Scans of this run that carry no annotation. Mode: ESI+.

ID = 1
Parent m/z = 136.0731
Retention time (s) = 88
     Ion m/z       I(rel)
     117.090           21
     136.073          100

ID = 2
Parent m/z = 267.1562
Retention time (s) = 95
     Ion m/z       I(rel)
     105.034           25
     114.094           29
     115.102           22
     123.041           31
     131.086           24
     136.073           19
     167.109           26
     177.050           22
     189.123           27
     197.101           27
     207.095           20
     207.143           23
     231.052           26
     231.140           25
     239.079           14
     249.053            9
     267.158          100

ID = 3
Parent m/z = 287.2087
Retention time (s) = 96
     Ion m/z       I(rel)
      75.043           14
      95.050           23
     114.090           25
     141.057           14
     145.114           12
     164.013           18
     182.155           17
     184.169           25
     192.002           13
     224.176           19
     228.165           25
     251.189           26
     261.072           17
     269.211           22
     270.179           14
     273.057           14
     285.265           21
     287.208          100

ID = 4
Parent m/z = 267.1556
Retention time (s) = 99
     Ion m/z       I(rel)
     113.922           18
     114.092           19
     143.104           13
     149.090           15
     153.092           11
     154.057           28
     154.087           13
     156.028           15
     169.084           12
     185.117           19
     207.101           17
     209.077           16
     247.231           12
     249.161           20
     251.189            7
     264.993           11
     265.162           23
     267.157          100

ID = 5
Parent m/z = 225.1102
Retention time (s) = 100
     Ion m/z       I(rel)
      81.071           18
      95.050           23
      99.042           22
     112.078           18
     127.113           22
     137.090           19
     165.053           20
     181.085           22
     183.102           25
     189.140           17
     191.073           24
     207.049           23
     207.141           27
     208.136           22
     209.083           18
     209.126           19
     209.152           21
     225.110          100

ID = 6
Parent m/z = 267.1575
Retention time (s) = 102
     Ion m/z       I(rel)
     139.120           45
     167.068           12
     185.116           20
     187.116           25
     203.057           23
     209.109           12
     214.149           15
     219.056           17
     230.161           20
     249.148           17
     264.028           22
     267.159          100

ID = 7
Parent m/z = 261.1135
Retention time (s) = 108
     Ion m/z       I(rel)
      95.050           85
     107.087           85
     149.075           64
     151.080           67
     167.111           76
     185.132          100
     199.058           55
     225.154           82
     227.086           70
     244.115           73
     245.140           64

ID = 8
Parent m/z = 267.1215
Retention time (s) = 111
     Ion m/z       I(rel)
     123.117           55
     140.104           57
     142.098           49
     154.077           45
     161.094           41
     167.107           55
     191.109           53
     206.082           53
     209.074           47
     217.021           43
     223.089           51
     231.147           63
     249.143          100
     250.155           41
     256.061           12
     267.121           73

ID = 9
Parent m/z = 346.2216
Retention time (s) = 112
     Ion m/z       I(rel)
     101.026           11
     102.093           31
     103.098            7
     114.053           11
     114.122           12
     126.053            9
     141.088           11
     158.090            8
     163.081           10
     169.094           10
     183.066            9
     184.175           11
     219.035            9
     233.081           11
     234.078            9
     263.006            8
     277.071           12
     346.224          100

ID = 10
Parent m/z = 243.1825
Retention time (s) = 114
     Ion m/z       I(rel)
      79.054           24
     102.094           40
     103.096           49
     123.122           43
     139.073           24
     141.012           25
     162.077           41
     165.104           21
     171.089           26
     183.105           23
     191.145           22
     193.139           54
     198.129           24
     202.118           22
     210.049           28
     225.148           36
     227.131           26
     243.183          100

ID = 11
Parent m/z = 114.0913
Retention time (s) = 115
     Ion m/z       I(rel)
      97.064            9
     114.091          100

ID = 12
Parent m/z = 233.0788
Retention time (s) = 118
     Ion m/z       I(rel)
      83.043           25
     101.062           12
     137.098           18
     170.085           19
     185.127           16
     193.088           21
     204.073           19
     215.056           24
     215.124           21
     216.124           23
     233.079          100

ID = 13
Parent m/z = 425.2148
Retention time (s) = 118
     Ion m/z       I(rel)
     123.045           15
     126.060           11
     130.053            8
     139.039           17
     165.053           14
     176.135           10
     185.059            8
     189.058            9
     217.106            8
     222.084            8
     223.093          100
     223.886            8
     225.110           53
     226.113           21
     291.088           31
     292.092           16
     307.114           11
     318.092           10

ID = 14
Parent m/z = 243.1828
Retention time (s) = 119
     Ion m/z       I(rel)
      99.048           25
     102.093          100
     103.094           37
     109.096           28
     119.076           26
     123.114           39
     128.104           28
     151.080           25
     155.104           31
     165.130           21
     179.075           21
     183.117           26
     184.164           21
     207.143           23
     209.077           24
     209.129           24
     219.215           29
     243.179           93

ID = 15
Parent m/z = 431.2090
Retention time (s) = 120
     Ion m/z       I(rel)
     111.090           24
     115.089           21
     129.068           22
     130.055           34
     195.108           24
     209.063           23
     219.065           31
     221.088           24
     225.095           34
     233.074           75
     257.150          100
     258.150           45
     268.127           22
     275.156           25
     276.120           24
     317.113           24
     357.115           23
     393.241           21

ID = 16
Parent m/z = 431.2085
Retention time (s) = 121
     Ion m/z       I(rel)
     149.060           13
     174.974           12
     181.048           12
     192.068           10
     195.108           12
     223.095           18
     233.076          100
     234.084           10
     242.048           12
     257.164           10
     271.109           14
     273.100           10
     274.059           11
     275.164           12
     315.045           11
     336.110           12
     390.997           11
     424.852           10

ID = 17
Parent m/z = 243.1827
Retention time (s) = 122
     Ion m/z       I(rel)
     101.020            2
     102.009            2
     102.091           36
     103.095           12
     123.117            9
     124.122            7
     128.106            2
     131.084            3
     133.105            3
     183.141            3
     188.071            3
     197.119            3
     201.030            2
     207.092            3
     225.145            3
     226.112            2
     227.164            2
     243.183          100

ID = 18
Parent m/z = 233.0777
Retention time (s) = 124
     Ion m/z       I(rel)
      85.035           11
     103.054           13
     109.104            8
     121.099            9
     133.101            9
     139.036            9
     149.088           15
     161.059            8
     170.083            8
     172.133           13
     179.111           11
     187.081           10
     205.080            9
     214.141           10
     215.133           10
     215.168           10
     230.993           11
     233.079          100

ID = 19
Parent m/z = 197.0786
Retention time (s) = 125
     Ion m/z       I(rel)
     107.083           24
     123.081           20
     135.081           21
     165.051            6
     165.845            6
     179.108           29
     180.138           13
     181.080           19
     197.077          100

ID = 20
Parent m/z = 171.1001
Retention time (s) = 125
     Ion m/z       I(rel)
     102.967            4
     107.085           20
     109.065           16
     123.077           16
     133.061           23
     169.050           10
     171.098          100

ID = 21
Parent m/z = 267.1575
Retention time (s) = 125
     Ion m/z       I(rel)
     137.058           43
     159.093           32
     165.089           32
     180.071           43
     185.079           27
     190.100           27
     197.093           24
     200.043           46
     221.077           32
     225.035           37
     227.206           39
     230.122           40
     232.120           27
     236.136           39
     241.126           35
     244.038           46
     251.132           35
     267.156          100

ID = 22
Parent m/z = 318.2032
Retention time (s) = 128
     Ion m/z       I(rel)
     102.082           34
     102.095           59
     102.130           31
     103.095           29
     123.080           31
     153.051           29
     159.053           38
     167.068           30
     169.098           36
     182.086           42
     189.133           32
     200.105           62
     211.136           31
     219.180           45
     265.107           32
     301.131           36
     316.215          100
     318.204           80

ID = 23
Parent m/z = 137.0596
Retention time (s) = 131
     Ion m/z       I(rel)
     122.036           10
     137.060          100

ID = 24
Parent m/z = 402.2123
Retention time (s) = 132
     Ion m/z       I(rel)
      95.085           19
     163.081           20
     170.122           21
     175.106           22
     184.081           22
     187.040           15
     190.147           18
     202.107           76
     210.072           15
     219.029           31
     219.068           20
     224.185           16
     241.140           26
     267.997           13
     272.084           16
     310.256           18
     369.091           15
     402.212          100

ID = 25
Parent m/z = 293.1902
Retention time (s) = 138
     Ion m/z       I(rel)
      99.044            9
     101.060            8
     102.090           37
     102.111           12
     103.096           12
     105.118            7
     123.117           46
     124.120           11
     150.117            8
     162.070            7
     193.109            9
     193.137           39
     196.127            7
     202.107          100
     203.110           16
     204.102            8
     207.129            9
     293.191           53

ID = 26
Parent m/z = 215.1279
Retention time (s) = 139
     Ion m/z       I(rel)
      86.073           14
     101.060           15
     109.102           18
     112.084           13
     124.075            9
     141.097           11
     151.117            9
     154.084           14
     156.111           16
     169.073           11
     170.082            9
     181.066           13
     181.087            9
     197.082            8
     197.119           13
     198.150           14
     199.096           13
     215.131          100

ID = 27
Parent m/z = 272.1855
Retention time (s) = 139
     Ion m/z       I(rel)
      95.085           12
     100.075           13
     109.068           17
     111.078           14
     112.124           15
     147.073           15
     148.089           13
     163.078           14
     171.097           14
     185.116           12
     191.136           12
     195.102           12
     202.112           19
     209.140           20
     221.129           30
     226.124           16
     253.159           22
     272.184          100

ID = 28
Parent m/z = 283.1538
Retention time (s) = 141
     Ion m/z       I(rel)
      95.086           24
      99.046           21
     101.052           27
     111.087           21
     123.084           21
     127.075           21
     129.053           44
     131.070           21
     139.081           23
     153.097           24
     184.884           24
     211.069           24
     219.133           28
     241.067           24
     265.121           21
     267.158           51
     281.136           27
     283.150          100

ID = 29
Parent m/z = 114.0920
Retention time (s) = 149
     Ion m/z       I(rel)
      96.076            5
     114.091          100

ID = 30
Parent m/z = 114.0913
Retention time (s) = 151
     Ion m/z       I(rel)
      96.078           11
     114.092          100

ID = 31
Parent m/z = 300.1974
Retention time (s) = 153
     Ion m/z       I(rel)
      81.064           19
      95.048           16
      99.044           36
     102.091           90
     111.083           15
     123.118           70
     124.119           36
     153.092           21
     159.063           26
     181.096           17
     193.139           51
     194.138           16
     202.108          100
     216.089           16
     216.123           57
     217.127           25
     255.160           15
     300.199           87

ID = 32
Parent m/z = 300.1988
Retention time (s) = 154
     Ion m/z       I(rel)
      99.042           15
     102.091          100
     123.116           29
     126.102           19
     135.086           24
     145.049           17
     149.057           27
     157.065           16
     173.096           16
     185.093           19
     191.103           22
     193.138           94
     202.108           79
     216.121           61
     218.135           16
     228.122           23
     245.118           33
     300.197           80

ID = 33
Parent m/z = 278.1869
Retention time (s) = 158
     Ion m/z       I(rel)
      95.052           47
      99.044           40
     120.084           58
     141.050           46
     149.102           47
     153.008           51
     165.076           51
     171.128          100
     199.078           47
     202.094           75
     206.133           42
     209.123           49
     216.101           47
     216.124           68
     217.097           54
     223.086           46
     242.147           89
     243.165           53

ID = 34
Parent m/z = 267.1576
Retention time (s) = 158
     Ion m/z       I(rel)
     110.061            9
     117.070            7
     150.098            7
     161.144            7
     167.112            7
     175.097            8
     185.132            7
     187.105            8
     203.146           11
     207.221            9
     211.132            7
     213.112           19
     214.129            7
     231.120            8
     248.141            8
     249.070           10
     249.144           11
     267.156          100

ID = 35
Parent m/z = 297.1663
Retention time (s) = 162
     Ion m/z       I(rel)
      99.048           20
     109.100           16
     111.045           18
     123.114           20
     144.984           16
     178.120           14
     183.103           14
     185.078           16
     193.138           14
     202.106           19
     207.092           22
     229.107           18
     255.099           16
     279.071           16
     279.114           18
     295.152           29
     295.219           16
     297.167          100

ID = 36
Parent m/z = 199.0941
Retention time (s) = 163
     Ion m/z       I(rel)
      85.059           14
     109.069           17
     111.045           11
     139.108           12
     141.088           18
     143.075           13
     151.102            9
     155.072           13
     161.056           13
     163.112            8
     166.122            9
     167.112           15
     179.067           20
     181.048           10
     181.119           13
     182.124           14
     183.130           10
     199.094          100

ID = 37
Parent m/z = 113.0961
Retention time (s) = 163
     Ion m/z       I(rel)
      95.087          100
     113.098           50

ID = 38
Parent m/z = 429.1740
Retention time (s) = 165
     Ion m/z       I(rel)
     115.038           19
     125.024           12
     133.048           15
     141.071           14
     147.049           12
     165.099           12
     166.062           13
     201.091           21
     221.117           31
     233.118           51
     234.112           22
     239.093           28
     249.108           24
     251.091           22
     251.128          100
     252.130           35
     384.186           13
     427.229           24

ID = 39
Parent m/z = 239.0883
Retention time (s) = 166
     Ion m/z       I(rel)
      85.064           16
      95.089           22
     105.034           20
     119.084           15
     133.099           22
     145.051           18
     148.849           20
     161.093           15
     163.077           32
     190.094           19
     191.097           15
     192.106           18
     193.118           15
     197.048           16
     205.124           18
     220.103           29
     221.103           19
     239.088          100

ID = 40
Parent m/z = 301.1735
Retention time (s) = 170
     Ion m/z       I(rel)
      99.060           31
     111.080           37
     128.075           28
     137.093           31
     163.111           29
     165.053           28
     176.116           27
     177.098           28
     183.102           46
     183.170           28
     184.177           28
     202.121           33
     243.127           28
     257.167           29
     281.145           31
     284.197           51
     285.200           28
     301.176          100

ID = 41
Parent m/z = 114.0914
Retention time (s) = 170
     Ion m/z       I(rel)
      97.098            9
     114.090          100

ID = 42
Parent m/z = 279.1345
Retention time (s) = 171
     Ion m/z       I(rel)
     110.067           15
     114.087           15
     143.109           14
     179.035           16
     194.071           14
     200.087           14
     205.067           14
     217.103           15
     223.118           15
     237.087           31
     238.093           18
     243.160           18
     244.164           14
     249.091           14
     258.081           21
     261.125           37
     262.131           18
     279.138          100

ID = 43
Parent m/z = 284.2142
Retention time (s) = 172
     Ion m/z       I(rel)
      99.046           49
     111.038           42
     112.087           64
     119.091           42
     123.041           83
     141.088           41
     155.101           41
     167.069           46
     167.116           42
     220.141           39
     239.091           41
     247.181           45
     249.163           46
     251.040           43
     265.111           39
     265.147           53
     267.170          100
     276.129           42

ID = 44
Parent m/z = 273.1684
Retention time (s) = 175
     Ion m/z       I(rel)
     139.077            6
     159.083            5
     163.081            7
     165.090            5
     167.101            5
     169.092            6
     213.125            5
     215.150            5
     228.159            6
     235.164            6
     236.139            7
     237.114            6
     237.150            6
     239.123           10
     251.088            7
     254.108            6
     264.131            6
     273.167          100

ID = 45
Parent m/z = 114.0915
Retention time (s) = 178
     Ion m/z       I(rel)
      97.102           11
     114.090          100

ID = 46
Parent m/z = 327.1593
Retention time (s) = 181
     Ion m/z       I(rel)
      90.054           31
      97.104           34
     127.073           33
     131.049           54
     137.060           69
     149.131           30
     151.074           33
     153.092           45
     155.124           31
     163.077          100
     207.126           30
     232.139           30
     254.152           31
     278.077           31
     293.104           31
     293.207           46
     301.112           38
     325.191           40

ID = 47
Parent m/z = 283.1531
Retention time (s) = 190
     Ion m/z       I(rel)
      99.044           38
     109.033           26
     125.065           23
     155.105           21
     167.104           24
     171.071           20
     203.156           20
     205.105           19
     209.120           23
     221.050           19
     222.123           19
     227.125           25
     249.145           19
     265.150           23
     266.181           29
     267.161           25
     281.173           23
     283.150          100

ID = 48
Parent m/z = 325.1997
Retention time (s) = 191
     Ion m/z       I(rel)
     109.062           20
     111.081           20
     113.059          100
     114.066           24
     129.071           21
     137.060           28
     169.032           19
     199.058           19
     201.032           25
     206.133           27
     247.059           24
     272.101           22
     289.054           20
     302.112           20
     307.178           20
     309.124           20
     323.182           39
     325.199           88

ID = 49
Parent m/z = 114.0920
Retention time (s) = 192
     Ion m/z       I(rel)
     106.002            9
     114.091          100

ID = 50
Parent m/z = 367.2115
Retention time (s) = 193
     Ion m/z       I(rel)
      81.066           37
      95.054           40
     137.095           40
     143.080           37
     165.090           46
     183.100           44
     193.132           42
     193.154           37
     227.029           43
     243.068           46
     271.178           38
     301.088           48
     309.131           51
     349.198           42
     360.083           41
     364.655           38
     365.140          100
     365.198           89

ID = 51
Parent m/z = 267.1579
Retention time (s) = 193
     Ion m/z       I(rel)
     103.039           58
     121.101           72
     145.099           50
     161.128           58
     167.026           60
     167.111           58
     177.151           70
     185.081           58
     217.082           52
     227.050           60
     231.104           50
     231.125           72
     231.146           78
     248.158           50
     249.151          100
     250.113           50
     258.094           84
     265.136           56

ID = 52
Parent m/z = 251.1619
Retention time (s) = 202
     Ion m/z       I(rel)
     113.026            3
     121.068            7
     126.098            5
     137.132            6
     149.097            4
     157.147            6
     167.075            4
     169.120            4
     173.134            4
     191.125            6
     192.095            4
     209.071            5
     209.157            3
     214.155            4
     215.121            4
     217.161            4
     221.144            5
     251.160          100

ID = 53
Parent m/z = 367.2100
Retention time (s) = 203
     Ion m/z       I(rel)
     152.051            9
     175.074            9
     197.081            9
     215.133            8
     229.113            8
     247.134           10
     249.094            9
     251.125           71
     252.128           19
     281.112            8
     291.156           10
     293.151           10
     295.161            9
     309.168           13
     331.193            9
     332.175            8
     365.194           16
     367.209          100

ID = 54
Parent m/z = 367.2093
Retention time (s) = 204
     Ion m/z       I(rel)
      99.041            5
     117.090            4
     121.108            5
     125.097            5
     145.105            6
     165.096            5
     199.104            5
     207.179            4
     217.160            4
     251.128           20
     252.130            8
     267.165            5
     309.170           11
     332.154            5
     335.182            6
     351.167            5
     365.195           34
     367.210          100

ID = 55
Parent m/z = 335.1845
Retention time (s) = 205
     Ion m/z       I(rel)
      85.068           15
     133.108           18
     150.047           15
     166.120           21
     191.085           16
     211.150           16
     212.121           15
     217.148           18
     235.128           15
     253.052           17
     259.127           16
     259.178           17
     260.102           17
     295.213           20
     299.206           17
     305.167           19
     311.089           19
     335.182          100

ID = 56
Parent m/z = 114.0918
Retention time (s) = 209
     Ion m/z       I(rel)
      96.086           13
     114.091          100

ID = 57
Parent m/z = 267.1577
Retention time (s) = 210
     Ion m/z       I(rel)
      99.048           24
     108.052           19
     123.117           19
     149.094           33
     153.055           27
     163.114           19
     183.055           19
     184.101           19
     189.091           19
     201.129           25
     205.082           21
     215.106           25
     217.041           19
     226.043           28
     231.171           19
     244.166           25
     249.153           25
     267.155          100

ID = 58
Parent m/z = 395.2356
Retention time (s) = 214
     Ion m/z       I(rel)
     137.098           26
     145.054           25
     155.112           32
     160.117           28
     165.130           25
     183.144           28
     191.087           25
     192.085           25
     196.074           25
     235.173           28
     239.107           28
     295.191           28
     299.163           26
     321.200           28
     348.192           26
     375.234           26
     378.241           42
     393.223          100

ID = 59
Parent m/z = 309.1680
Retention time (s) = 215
     Ion m/z       I(rel)
     119.048           14
     121.101           14
     122.070           17
     127.113           15
     135.079           26
     141.091           19
     155.112           15
     166.091           15
     173.131           15
     175.108           14
     179.105           14
     215.157           14
     245.040           24
     247.081           19
     247.135           19
     291.161           14
     293.207           16
     309.168          100

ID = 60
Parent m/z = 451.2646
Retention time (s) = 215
     Ion m/z       I(rel)
     106.033           16
     109.104           14
     155.127           13
     165.090           13
     190.062           15
     237.117           15
     247.086           13
     265.095           19
     277.132           13
     324.246           15
     336.191           15
     362.101           13
     417.213           21
     433.248           16
     436.271           15
     449.211           16
     449.252           36
     451.268          100

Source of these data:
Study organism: Homo sapiens
MS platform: maXis
This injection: method: reverse phase C18, positive ESI, Maxis Impact II; material: shirt swab; time: Week 11
Dataset: Lululemon clothes study
